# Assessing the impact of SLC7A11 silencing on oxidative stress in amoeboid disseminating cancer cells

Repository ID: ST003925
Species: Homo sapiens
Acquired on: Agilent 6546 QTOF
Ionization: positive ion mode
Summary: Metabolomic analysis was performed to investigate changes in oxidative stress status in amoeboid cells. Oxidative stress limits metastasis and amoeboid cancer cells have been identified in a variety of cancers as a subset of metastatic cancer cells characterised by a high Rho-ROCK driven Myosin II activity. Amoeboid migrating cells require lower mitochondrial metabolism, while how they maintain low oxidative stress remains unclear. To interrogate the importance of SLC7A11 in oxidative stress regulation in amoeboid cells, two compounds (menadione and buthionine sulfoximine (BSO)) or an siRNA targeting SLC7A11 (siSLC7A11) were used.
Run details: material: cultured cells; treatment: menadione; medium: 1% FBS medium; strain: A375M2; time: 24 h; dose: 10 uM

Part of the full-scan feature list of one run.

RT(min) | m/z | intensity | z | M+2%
1.40 | 728.818 | 8.6e3 | - | -
1.40 | 1308.644 | 7.6e3 | - | -
1.40 | 103.955 | 6.0e3 | - | -
1.40 | 1131.674 | 5.8e3 | - | -
1.42 | 419.084 | 5.3e3 | - | -
1.43 | 757.769 | 8.9e3 | - | -
1.45 | 581.806 | 2.2e4 | - | -
1.45 | 880.820 | 1.4e4 | - | -
1.45 | 1109.695 | 9.3e3 | - | -
1.45 | 1606.651 | 5.9e3 | - | -
1.45 | 1308.664 | 5.4e3 | - | -
1.47 | 1254.727 | 1.7e4 | 1 | 16
1.47 | 1430.689 | 1.1e4 | 1 | 16
1.47 | 1628.645 | 5.7e3 | - | -
1.48 | 704.858 | 1.4e4 | - | -
1.48 | 1232.743 | 5.8e3 | - | -
1.50 | 1078.763 | 2.7e4 | 1 | -
1.50 | 159.963 | 1.3e4 | - | -
1.50 | 1056.783 | 1.0e4 | - | -
1.50 | 904.780 | 8.9e3 | - | -
1.50 | 933.730 | 6.8e3 | - | -
1.50 | 1644.594 | 5.4e3 | - | -
1.52 | 902.800 | 2.8e4 | 1 | 18
1.52 | 507.999 | 1.8e4 | - | -
1.52 | 1276.706 | 1.5e4 | - | -
1.52 | 110.939 | 1.1e4 | - | -
1.52 | 567.845 | 6.2e3 | - | -
1.52 | 1628.628 | 5.9e3 | - | -
1.53 | 1270.692 | 1.3e4 | 1 | -
1.55 | 1094.730 | 2.5e4 | - | -
1.55 | 178.974 | 1.2e4 | - | -
1.55 | 112.954 | 6.7e3 | - | -
1.57 | 528.896 | 3.1e4 | - | -
1.58 | 160.964 | 1.3e4 | - | -
1.58 | 1468.635 | 1.1e4 | - | -
1.58 | 1080.744 | 9.8e3 | - | -
1.58 | 1644.607 | 6.1e3 | - | -
1.60 | 1452.669 | 1.0e4 | - | -
1.62 | 918.767 | 2.7e4 | 1 | -
1.63 | 1102.722 | 5.4e3 | - | -
1.65 | 198.961 | 2.4e4 | - | -
1.65 | 1122.738 | 5.3e3 | - | -
1.70 | 376.900 | 1.1e4 | - | -
1.70 | 140.957 | 9.9e3 | - | -
1.72 | 1292.672 | 1.8e4 | - | -
1.72 | 1484.601 | 5.3e3 | - | -
1.73 | 551.867 | 7.9e3 | - | -
1.75 | 1100.743 | 2.0e4 | - | -
1.77 | 1468.655 | 6.9e3 | 1 | 27
1.83 | 1116.709 | 2.2e4 | - | -
1.83 | 568.845 | 7.2e3 | - | -
1.83 | 200.956 | 5.3e3 | - | -
1.85 | 1308.638 | 8.5e3 | - | -
1.90 | 1132.698 | 6.1e3 | - | -
1.92 | 1314.653 | 1.0e4 | - | -
1.93 | 924.781 | 1.9e4 | 1 | 16
1.93 | 1298.687 | 7.7e3 | 1 | -
1.93 | 728.828 | 5.5e3 | - | -
1.95 | 1490.614 | 7.4e3 | 1 | 38
2.00 | 396.895 | 2.7e4 | 1 | -
2.00 | 1132.676 | 1.3e4 | 1 | -
2.00 | 1122.725 | 7.6e3 | 1 | 31
2.00 | 582.814 | 7.4e3 | - | -
2.00 | 104.106 | 5.3e3 | - | -
2.03 | 572.858 | 2.2e4 | - | -
2.03 | 748.819 | 2.0e4 | - | -
2.05 | 946.762 | 8.9e3 | - | -
2.07 | 940.746 | 2.2e4 | - | -
2.07 | 391.883 | 7.5e3 | - | -
2.08 | 764.785 | 2.8e4 | 1 | 13
2.08 | 1330.619 | 6.8e3 | - | -
2.10 | 1138.690 | 1.1e4 | 1 | -
2.10 | 551.866 | 5.5e3 | - | -
2.12 | 406.852 | 2.4e4 | - | -
2.13 | 214.926 | 1.3e4 | - | -
2.13 | 220.943 | 5.3e3 | - | -
2.18 | 1160.674 | 5.7e3 | - | -
2.18 | 1490.622 | 5.4e3 | - | -
2.22 | 582.815 | 5.8e3 | - | -
2.23 | 770.801 | 9.3e3 | - | -
2.25 | 956.715 | 1.4e4 | - | -
2.25 | 978.695 | 8.7e3 | - | -
2.25 | 1132.684 | 7.6e3 | - | -
2.25 | 354.859 | 5.8e3 | - | -
2.28 | 110.059 | 5.8e3 | - | -
2.30 | 394.872 | 7.8e3 | - | -
2.33 | 1160.666 | 5.4e3 | - | -
2.35 | 200.928 | 6.8e3 | - | -
2.35 | 984.695 | 5.6e3 | - | -
2.37 | 962.729 | 1.2e4 | - | -
2.37 | 392.882 | 7.8e3 | - | -
2.38 | 780.752 | 1.6e4 | - | -
2.38 | 1154.657 | 6.9e3 | 1 | -
2.43 | 786.767 | 1.2e4 | - | -
2.48 | 196.916 | 1.6e4 | - | -
2.48 | 418.878 | 1.1e4 | - | -
2.48 | 808.746 | 6.4e3 | - | -
2.50 | 588.823 | 3.2e4 | - | -
2.50 | 594.838 | 1.0e4 | - | -
2.50 | 802.732 | 8.4e3 | - | -
2.52 | 984.710 | 7.0e3 | - | -
2.53 | 610.805 | 1.5e4 | - | -
2.53 | 410.816 | 9.4e3 | - | -
2.53 | 218.909 | 5.5e3 | - | -
2.53 | 642.737 | 5.4e3 | - | -
2.55 | 218.938 | 1.1e4 | - | -
2.55 | 394.850 | 8.0e3 | - | -
2.57 | 102.925 | 3.3e4 | - | -
2.57 | 246.933 | 7.3e3 | - | -
2.58 | 590.802 | 7.5e3 | - | -
2.58 | 1000.675 | 5.4e3 | - | -
2.60 | 202.923 | 1.7e4 | - | -
2.60 | 218.888 | 7.6e3 | - | -
2.62 | 440.859 | 5.3e3 | - | -
2.63 | 604.790 | 1.9e4 | - | -
2.63 | 626.770 | 8.2e3 | - | -
2.63 | 444.798 | 7.0e3 | - | -
2.63 | 632.787 | 6.9e3 | - | -
2.63 | 792.786 | 5.3e3 | - | -
2.65 | 116.940 | 2.9e4 | - | -
2.65 | 236.899 | 2.1e4 | - | -
2.65 | 230.889 | 1.3e4 | - | -
2.65 | 434.843 | 1.2e4 | - | -
2.65 | 550.878 | 1.2e4 | - | -
2.67 | 212.878 | 9.9e3 | - | -
2.67 | 118.927 | 7.7e3 | - | -
2.67 | 117.930 | 5.8e3 | - | -
2.68 | 414.847 | 6.3e3 | 1 | 56
2.70 | 356.892 | 1.9e4 | 1 | 24
2.70 | 418.864 | 1.2e4 | 1 | -
2.70 | 109.942 | 9.2e3 | - | -
2.70 | 394.839 | 8.3e3 | - | -
2.70 | 413.848 | 7.4e3 | - | -
2.70 | 118.946 | 7.1e3 | - | -
2.70 | 305.893 | 5.7e3 | - | -
2.72 | 282.891 | 8.5e3 | - | -
2.72 | 197.923 | 7.9e3 | - | -
2.72 | 748.796 | 6.8e3 | 1 | -
2.72 | 208.907 | 5.8e3 | - | -
2.72 | 316.879 | 5.5e3 | - | -
2.73 | 572.835 | 2.4e4 | 1 | 42
2.73 | 378.862 | 1.5e4 | 1 | -
2.73 | 338.881 | 8.4e3 | 1 | -
2.73 | 258.916 | 6.7e3 | - | -
2.73 | 770.769 | 6.6e3 | 1 | 71
2.73 | 792.737 | 5.7e3 | - | -
2.73 | 404.860 | 5.3e3 | 2 | -
2.75 | 120.953 | 2.3e4 | - | -
2.75 | 297.905 | 1.6e4 | 2 | -
2.75 | 220.921 | 1.4e4 | - | -
2.75 | 594.805 | 1.3e4 | 1 | 67
2.75 | 221.955 | 1.2e4 | 1 | 20
2.75 | 300.876 | 9.8e3 | - | -
2.75 | 496.836 | 7.5e3 | - | -
2.75 | 202.911 | 6.7e3 | - | -
2.75 | 484.852 | 6.5e3 | 2 | -
2.75 | 485.853 | 6.5e3 | - | -
2.75 | 150.919 | 5.5e3 | - | -
2.75 | 208.935 | 5.2e3 | - | -
2.77 | 418.855 | 1.1e4 | 1 | 39
2.77 | 594.817 | 9.0e3 | 1 | -
2.77 | 495.836 | 6.7e3 | 2 | -
2.77 | 149.952 | 6.5e3 | - | -
2.77 | 397.885 | 6.3e3 | - | -
2.77 | 616.780 | 5.7e3 | 1 | 69
2.78 | 182.926 | 2.9e4 | - | -
2.78 | 189.934 | 2.4e4 | 2 | -
2.78 | 162.919 | 1.4e4 | 1 | -
2.78 | 240.966 | 1.2e4 | - | -
2.78 | 408.855 | 9.3e3 | 2 | -
2.78 | 190.933 | 8.8e3 | - | -
2.78 | 115.956 | 8.0e3 | - | -
2.78 | 289.898 | 7.5e3 | - | -
2.78 | 102.453 | 6.5e3 | - | -
2.78 | 385.887 | 6.2e3 | - | -
2.78 | 507.822 | 5.8e3 | 2 | -
2.80 | 111.458 | 1.7e4 | - | -
2.80 | 464.845 | 1.4e4 | - | -
2.80 | 201.918 | 1.2e4 | 2 | -
2.80 | 216.950 | 1.0e4 | - | -
2.80 | 102.950 | 8.8e3 | - | -
2.80 | 407.856 | 8.5e3 | 2 | -
2.80 | 161.926 | 7.4e3 | - | -
2.80 | 300.884 | 6.3e3 | - | -
2.80 | 279.896 | 5.4e3 | - | -
2.80 | 320.873 | 5.4e3 | 2 | -
2.82 | 181.930 | 2.5e4 | 1 | -
2.82 | 308.890 | 2.2e4 | 2 | -
2.82 | 130.948 | 1.8e4 | - | -
2.82 | 180.938 | 1.5e4 | - | -
2.82 | 241.963 | 1.3e4 | - | -
2.82 | 298.903 | 1.1e4 | 2 | -
2.82 | 397.372 | 7.3e3 | - | -
2.82 | 319.874 | 5.5e3 | - | -
2.83 | 200.919 | 2.7e4 | 2 | -
2.83 | 220.908 | 2.2e4 | 2 | -
2.83 | 309.889 | 2.0e4 | 2 | -
2.83 | 210.923 | 1.7e4 | 2 | -
2.83 | 299.885 | 1.0e4 | 2 | -
2.83 | 244.944 | 9.0e3 | - | -
2.83 | 150.941 | 8.3e3 | - | -
2.83 | 419.841 | 8.2e3 | 2 | -
2.83 | 124.961 | 7.8e3 | - | -
2.83 | 143.969 | 7.6e3 | - | -
2.83 | 112.050 | 7.3e3 | - | -
2.83 | 420.840 | 7.0e3 | - | -
2.83 | 222.906 | 6.9e3 | - | -
2.83 | 221.908 | 6.4e3 | - | -
2.83 | 118.973 | 6.3e3 | - | -
2.83 | 162.926 | 6.0e3 | - | -
2.83 | 466.844 | 5.7e3 | - | -
2.83 | 145.446 | 5.7e3 | - | -
2.83 | 343.876 | 5.6e3 | 2 | -
2.85 | 100.963 | 3.2e4 | 1 | 18
2.85 | 111.957 | 2.0e4 | - | -
2.85 | 101.953 | 1.7e4 | - | -
2.85 | 418.842 | 1.2e4 | 2 | -
2.85 | 243.911 | 1.1e4 | - | -
2.85 | 286.914 | 7.9e3 | - | -
2.85 | 119.963 | 7.8e3 | - | -
2.85 | 335.888 | 6.6e3 | - | -
2.85 | 145.944 | 6.1e3 | - | -
2.85 | 238.919 | 5.8e3 | - | -
2.85 | 114.953 | 5.5e3 | - | -
2.87 | 268.912 | 3.0e4 | 1 | 9
2.87 | 267.914 | 3.0e4 | - | -
2.87 | 184.959 | 2.5e4 | 1 | -
2.87 | 144.945 | 2.0e4 | - | -
2.87 | 266.925 | 1.6e4 | - | -
2.87 | 307.940 | 1.4e4 | - | -
2.87 | 138.972 | 1.3e4 | - | -
2.87 | 334.888 | 1.1e4 | - | -
2.87 | 109.962 | 9.6e3 | - | -
2.87 | 244.910 | 8.2e3 | 2 | -
2.87 | 465.847 | 6.0e3 | - | -
2.87 | 142.922 | 5.9e3 | - | -
2.87 | 336.886 | 5.6e3 | - | -
2.87 | 190.898 | 5.5e3 | - | -
2.87 | 277.898 | 5.3e3 | - | -
2.88 | 108.961 | 3.2e4 | - | -
2.88 | 183.962 | 2.2e4 | - | -
2.88 | 288.898 | 1.3e4 | - | -
2.88 | 448.868 | 5.7e3 | - | -
2.88 | 309.937 | 5.4e3 | - | -
2.90 | 288.908 | 1.3e4 | - | -
2.90 | 356.883 | 8.8e3 | - | -
2.92 | 406.946 | 2.1e4 | - | -
2.92 | 310.889 | 1.7e4 | - | -
2.92 | 446.853 | 6.7e3 | - | -
2.93 | 164.919 | 2.9e4 | - | -
2.93 | 332.872 | 1.5e4 | 1 | 25
2.93 | 272.943 | 1.2e4 | - | -
2.93 | 400.860 | 1.1e4 | - | -
2.93 | 263.145 | 9.0e3 | - | -
2.93 | 158.963 | 8.7e3 | - | -
2.93 | 340.930 | 5.7e3 | - | -
2.93 | 838.826 | 5.3e3 | - | -
2.95 | 242.924 | 1.2e4 | - | -
2.95 | 468.846 | 1.0e4 | 1 | -
2.95 | 430.910 | 7.8e3 | - | -
2.95 | 600.279 | 7.4e3 | - | -
2.95 | 536.833 | 7.0e3 | - | -
2.95 | 604.822 | 6.3e3 | - | -
2.95 | 740.796 | 6.2e3 | - | -
2.95 | 362.923 | 6.1e3 | - | -
2.95 | 770.844 | 6.0e3 | - | -
2.95 | 702.857 | 5.9e3 | - | -
2.97 | 422.853 | 3.2e4 | - | -
2.97 | 490.840 | 2.4e4 | - | -
2.97 | 558.826 | 1.7e4 | - | -
2.97 | 162.949 | 1.7e4 | - | -
2.97 | 626.814 | 1.5e4 | - | -
2.97 | 224.905 | 1.4e4 | - | -
2.97 | 242.916 | 1.3e4 | - | -
2.97 | 710.767 | 1.3e4 | - | -
2.97 | 332.883 | 1.3e4 | - | -
2.97 | 302.853 | 1.2e4 | - | -
2.97 | 280.871 | 1.2e4 | - | -
2.97 | 620.795 | 1.2e4 | - | -
2.97 | 484.822 | 1.2e4 | - | -
2.97 | 694.800 | 1.2e4 | - | -
2.97 | 778.752 | 1.1e4 | - | -
2.97 | 762.787 | 1.0e4 | - | -
2.97 | 552.810 | 1.0e4 | - | -
2.97 | 642.781 | 9.9e3 | - | -
2.97 | 846.740 | 9.7e3 | - | -
2.97 | 370.840 | 8.7e3 | - | -
2.97 | 506.811 | 8.5e3 | - | -
2.97 | 830.774 | 8.2e3 | - | -
2.97 | 688.782 | 7.6e3 | - | -
2.97 | 914.727 | 7.5e3 | - | -
2.97 | 462.839 | 7.4e3 | - | -
2.97 | 898.761 | 6.1e3 | - | -
2.97 | 930.694 | 6.0e3 | - | -
3.00 | 322.884 | 1.5e4 | - | -
3.02 | 254.898 | 2.0e4 | - | -
3.02 | 288.858 | 1.8e4 | - | -
3.02 | 328.850 | 1.7e4 | - | -
3.02 | 180.902 | 7.3e3 | - | -
3.02 | 202.884 | 6.0e3 | - | -
3.02 | 532.812 | 5.9e3 | - | -
3.03 | 306.869 | 1.2e4 | - | -
3.05 | 244.868 | 5.4e3 | - | -
3.15 | 112.895 | 5.3e3 | - | -
3.18 | 191.039 | 2.5e4 | - | -
3.18 | 441.173 | 1.3e4 | - | -
3.20 | 515.210 | 3.1e4 | 1 | -
3.20 | 296.064 | 3.1e4 | 1 | 9
3.20 | 553.165 | 1.1e4 | - | -
3.20 | 463.155 | 1.0e4 | - | -
3.20 | 338.048 | 5.5e3 | - | -
3.22 | 164.028 | 1.2e4 | - | -
3.22 | 236.990 | 6.4e3 | - | -
3.23 | 221.027 | 9.4e3 | - | -
3.27 | 192.023 | 2.2e4 | 1 | -
3.27 | 405.021 | 1.6e4 | 1 | -
3.27 | 333.963 | 1.2e4 | - | -
3.27 | 383.039 | 9.4e3 | 1 | -
3.27 | 229.978 | 7.2e3 | - | -
3.27 | 524.979 | 7.1e3 | - | -
3.27 | 596.036 | 5.9e3 | - | -
3.28 | 203.051 | 1.9e4 | 1 | -
3.28 | 271.963 | 1.5e4 | - | -
3.28 | 355.945 | 1.2e4 | - | -
3.30 | 214.014 | 6.7e3 | - | -
3.30 | 273.961 | 5.6e3 | - | -
3.32 | 180.903 | 1.0e4 | - | -
3.35 | 652.049 | 1.6e4 | 1 | -
3.35 | 674.029 | 1.2e4 | 1 | -
3.35 | 125.046 | 1.1e4 | - | -
3.35 | 206.054 | 1.0e4 | - | -
3.35 | 399.142 | 6.4e3 | - | -
3.35 | 100.075 | 5.7e3 | - | -
3.37 | 119.060 | 1.8e4 | 1 | -
3.37 | 426.989 | 1.6e4 | 1 | -
3.37 | 630.066 | 1.1e4 | 1 | 7
3.37 | 204.085 | 1.0e4 | - | -
3.37 | 186.075 | 7.7e3 | - | -
3.37 | 142.947 | 6.3e3 | - | -
3.37 | 109.075 | 5.4e3 | - | -
3.38 | 185.075 | 1.2e4 | - | -
3.38 | 110.059 | 7.2e3 | - | -
3.40 | 354.075 | 3.5e4 | 1 | -
3.40 | 314.083 | 3.0e4 | 1 | -
3.40 | 274.090 | 1.8e4 | - | -
3.40 | 292.101 | 1.4e4 | 1 | -
3.40 | 130.049 | 6.9e3 | - | -
3.40 | 121.028 | 5.9e3 | - | -
3.40 | 370.048 | 5.7e3 | - | -
3.42 | 113.029 | 1.7e4 | - | -
3.43 | 129.065 | 7.9e3 | - | -
3.43 | 671.920 | 6.2e3 | - | -
3.43 | 148.059 | 5.5e3 | - | -
3.45 | 1036.974 | 2.7e4 | 1 | 13
3.45 | 1058.955 | 2.4e4 | 1 | 11
3.45 | 1014.991 | 1.8e4 | 1 | 12
3.45 | 410.024 | 1.1e4 | 1 | -
3.45 | 394.928 | 8.4e3 | - | -
3.45 | 816.447 | 6.2e3 | - | -
3.47 | 1080.937 | 1.6e4 | 1 | -
3.47 | 280.897 | 1.3e4 | - | -
3.47 | 376.917 | 8.3e3 | - | -
3.47 | 1102.918 | 7.9e3 | 1 | -
3.48 | 545.950 | 1.7e4 | 1 | -
3.48 | 263.145 | 1.1e4 | - | -
3.48 | 683.031 | 1.1e4 | - | -
3.48 | 661.050 | 1.0e4 | - | -
3.48 | 639.068 | 8.9e3 | - | -
3.50 | 154.057 | 2.2e4 | - | -
3.50 | 595.927 | 2.2e4 | 1 | -
3.50 | 136.047 | 1.8e4 | - | -
3.50 | 567.932 | 1.6e4 | 1 | 12
3.50 | 115.050 | 1.2e4 | - | -
3.50 | 589.916 | 1.2e4 | 1 | 14
3.50 | 705.013 | 6.9e3 | - | -
3.50 | 693.903 | 6.2e3 | - | -
3.53 | 335.093 | 2.5e4 | 1 | -
3.53 | 471.998 | 2.1e4 | - | -
3.53 | 357.247 | 1.7e4 | 1 | -
3.53 | 493.979 | 8.7e3 | - | -
3.53 | 568.181 | 8.6e3 | - | -
3.55 | 100.111 | 2.5e4 | - | -
3.55 | 110.059 | 2.4e4 | - | -
3.55 | 343.232 | 2.4e4 | 1 | -
3.55 | 155.117 | 2.0e4 | - | -
3.55 | 368.021 | 1.6e4 | - | -
3.55 | 169.132 | 1.3e4 | - | -
3.55 | 200.931 | 9.8e3 | - | -
3.55 | 141.065 | 8.9e3 | - | -
3.55 | 113.070 | 8.3e3 | - | -
3.55 | 258.119 | 6.4e3 | - | -
3.55 | 314.962 | 6.0e3 | - | -
3.55 | 330.057 | 5.9e3 | - | -
3.55 | 198.087 | 5.3e3 | - | -
3.57 | 126.054 | 3.4e4 | 1 | -
3.57 | 348.068 | 3.4e4 | 1 | -
3.57 | 152.056 | 2.7e4 | - | -
3.57 | 523.994 | 1.9e4 | 1 | -
3.57 | 524.054 | 1.6e4 | - | -
3.57 | 324.057 | 1.3e4 | - | -
